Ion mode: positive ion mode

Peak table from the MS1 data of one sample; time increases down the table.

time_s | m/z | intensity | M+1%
214 | 675.372 | 4.1e3 | 116
214 | 559.493 | 3.5e3 | -
214 | 449.220 | 5.7e3 | -
214 | 448.969 | 5.1e3 | 57
214 | 600.116 | 4.4e3 | -
214 | 740.147 | 1.6e4 | 139
214 | 598.291 | 1.0e4 | 88
214 | 585.641 | 6.1e3 | 95
214 | 749.883 | 5.9e3 | 27
214 | 600.109 | 4.9e3 | -
214 | 643.404 | 3.6e3 | -
215 | 701.363 | 9.0e3 | 99
215 | 749.632 | 3.5e3 | 143
215 | 599.073 | 5.8e3 | -
215 | 598.820 | 3.9e3 | 104
215 | 599.979 | 1.3e4 | 120
216 | 715.060 | 4.1e3 | 107
216 | 899.458 | 3.5e3 | 92
216 | 665.416 | 3.5e3 | -
217 | 236.168 | 6.3e3 | -
217 | 607.300 | 5.4e3 | 109
217 | 809.394 | 3.9e3 | 100
217 | 149.060 | 1.4e4 | -
217 | 607.553 | 8.3e3 | 38
217 | 562.359 | 5.2e3 | 35
217 | 295.048 | 4.6e3 | -
217 | 986.518 | 3.7e3 | 158
217 | 758.405 | 3.6e3 | -
217 | 702.442 | 7.8e3 | 34
217 | 199.130 | 6.1e3 | -
218 | 558.363 | 9.7e3 | 30
218 | 735.893 | 4.5e3 | -
218 | 522.341 | 3.5e3 | -
218 | 656.062 | 1.7e4 | -
218 | 525.052 | 1.3e4 | -
218 | 732.452 | 1.1e4 | 33
218 | 574.357 | 7.0e3 | 33
218 | 887.879 | 6.8e3 | -
218 | 656.557 | 6.6e3 | -
218 | 525.454 | 5.6e3 | -
218 | 887.673 | 5.1e3 | -
218 | 869.090 | 4.8e3 | -
218 | 874.074 | 4.6e3 | 163
218 | 888.278 | 3.9e3 | -
218 | 869.428 | 3.7e3 | -
218 | 652.064 | 3.7e3 | 65
218 | 655.812 | 1.1e4 | 121
218 | 525.252 | 9.4e3 | -
218 | 524.851 | 7.8e3 | -
218 | 239.969 | 7.6e3 | -
218 | 656.563 | 6.2e3 | -
218 | 888.078 | 5.7e3 | -
218 | 863.112 | 3.8e3 | -
218 | 312.152 | 3.6e3 | -
218 | 665.549 | 3.5e3 | -
219 | 745.884 | 2.0e4 | 55
219 | 596.911 | 1.8e4 | -
219 | 746.138 | 1.6e4 | -
219 | 597.112 | 1.4e4 | -
219 | 981.193 | 1.4e4 | 161
219 | 745.637 | 1.0e4 | 46
219 | 596.711 | 9.5e3 | -
219 | 597.311 | 7.8e3 | -
219 | 739.904 | 5.5e3 | -
219 | 741.643 | 4.5e3 | 142
219 | 589.326 | 4.3e3 | -
219 | 993.839 | 4.1e3 | 154
219 | 755.373 | 4.0e3 | 66
219 | 589.527 | 3.7e3 | -
219 | 593.714 | 3.7e3 | -
219 | 782.796 | 3.5e3 | 73
219 | 786.423 | 8.9e3 | 122
219 | 741.894 | 6.7e3 | -
219 | 599.811 | 3.5e3 | -
219 | 371.264 | 6.4e3 | 43
219 | 234.203 | 4.2e3 | -
219 | 597.511 | 3.7e3 | -
219 | 753.401 | 3.7e3 | 99
220 | 703.573 | 8.2e3 | -
220 | 272.936 | 7.8e3 | -
220 | 790.762 | 6.6e3 | 130
220 | 917.285 | 5.7e3 | -
220 | 758.416 | 3.8e3 | 81
221 | 885.281 | 1.4e4 | -
221 | 743.728 | 1.1e4 | -
221 | 917.091 | 7.2e3 | -
221 | 916.883 | 5.8e3 | -
221 | 892.669 | 5.3e3 | -
221 | 764.251 | 4.5e3 | 70
221 | 741.232 | 4.2e3 | -
221 | 637.622 | 3.8e3 | -
221 | 508.325 | 3.8e3 | -
221 | 637.481 | 3.4e3 | -
221 | 884.278 | 1.5e4 | -
221 | 737.068 | 1.4e4 | 45
221 | 743.560 | 8.6e3 | 116
221 | 892.266 | 8.0e3 | -
221 | 892.469 | 7.5e3 | -
221 | 744.061 | 7.4e3 | -
221 | 892.068 | 6.6e3 | -
221 | 764.406 | 5.5e3 | -
221 | 764.576 | 4.7e3 | -
221 | 747.215 | 4.1e3 | -
221 | 741.067 | 4.0e3 | 52
221 | 743.394 | 3.9e3 | -
221 | 889.275 | 3.8e3 | -
221 | 889.075 | 3.5e3 | -
221 | 637.767 | 3.5e3 | -
222 | 231.910 | 5.2e3 | -
222 | 126.989 | 4.6e3 | -
222 | 218.151 | 5.2e3 | -
222 | 257.975 | 4.0e3 | -
223 | 715.228 | 4.1e3 | -
223 | 838.795 | 3.8e3 | -
223 | 833.930 | 3.7e3 | 138
223 | 768.065 | 3.6e3 | 84
223 | 768.229 | 3.6e3 | 86
223 | 537.677 | 4.2e3 | 86
223 | 715.083 | 3.9e3 | -
223 | 539.329 | 3.5e3 | 72
223 | 834.094 | 4.9e3 | 79
224 | 653.087 | 1.3e4 | 40
224 | 732.451 | 1.3e4 | 31
224 | 652.836 | 1.0e4 | 104
224 | 740.884 | 1.0e4 | 124
224 | 593.108 | 1.0e4 | -
224 | 643.600 | 9.8e3 | -
224 | 593.308 | 8.5e3 | -
224 | 643.348 | 6.9e3 | 119
224 | 870.444 | 6.6e3 | -
224 | 592.907 | 5.7e3 | -
224 | 522.673 | 5.5e3 | -
224 | 593.509 | 5.2e3 | -
224 | 838.456 | 4.9e3 | -
224 | 864.792 | 4.8e3 | 96
224 | 522.874 | 4.2e3 | -
224 | 522.474 | 3.8e3 | -
224 | 987.841 | 3.8e3 | 91
224 | 644.099 | 3.7e3 | -
224 | 814.838 | 3.5e3 | -
224 | 741.139 | 1.3e4 | 68
224 | 870.779 | 4.9e3 | -
224 | 649.092 | 4.5e3 | 51
224 | 644.394 | 3.6e3 | 88
224 | 552.351 | 3.5e3 | 98
225 | 754.434 | 4.3e3 | -
225 | 141.000 | 6.7e3 | -
225 | 659.094 | 3.8e3 | -
225 | 567.026 | 3.6e3 | -
225 | 837.450 | 9.3e3 | -
225 | 326.085 | 6.1e3 | -
225 | 740.031 | 4.1e3 | 115
225 | 837.046 | 3.8e3 | -
226 | 837.252 | 7.9e3 | -
226 | 837.656 | 7.7e3 | -
226 | 837.858 | 4.7e3 | -
226 | 914.090 | 9.6e3 | -
226 | 914.294 | 8.6e3 | -
226 | 780.550 | 4.4e3 | 48
226 | 853.660 | 3.5e3 | -
226 | 736.640 | 3.4e3 | -
226 | 761.912 | 9.8e3 | -
226 | 761.748 | 7.8e3 | 115
226 | 913.893 | 6.1e3 | 30
226 | 762.249 | 6.0e3 | -
226 | 914.497 | 5.7e3 | -
226 | 782.560 | 4.1e3 | -
226 | 853.457 | 3.9e3 | -
227 | 862.082 | 5.5e3 | -
227 | 646.821 | 4.0e3 | 63
227 | 861.753 | 3.7e3 | 132
227 | 239.966 | 7.7e3 | -
227 | 929.152 | 4.1e3 | 135
227 | 706.855 | 3.9e3 | -
228 | 385.147 | 1.7e4 | 15
228 | 764.230 | 6.8e3 | 76
228 | 917.069 | 5.5e3 | -
228 | 916.872 | 5.5e3 | -
228 | 751.462 | 4.9e3 | -
228 | 772.438 | 9.1e3 | -
228 | 752.387 | 5.0e3 | -
228 | 764.063 | 4.1e3 | 136
228 | 902.861 | 3.7e3 | -
228 | 255.945 | 1.3e4 | -
228 | 239.969 | 7.4e3 | -
228 | 818.725 | 3.9e3 | 125
229 | 272.936 | 8.0e3 | -
229 | 204.175 | 5.0e3 | -
229 | 544.350 | 4.5e3 | -
229 | 508.327 | 1.2e4 | 26
229 | 712.422 | 4.3e3 | -
229 | 720.724 | 4.2e3 | -
229 | 742.710 | 4.1e3 | -
230 | 871.974 | 2.4e4 | 60
230 | 872.225 | 2.2e4 | -
230 | 574.358 | 1.7e4 | 28
230 | 871.725 | 1.2e4 | 64
230 | 697.781 | 5.9e3 | -
230 | 697.980 | 5.5e3 | -
230 | 705.573 | 5.3e3 | -
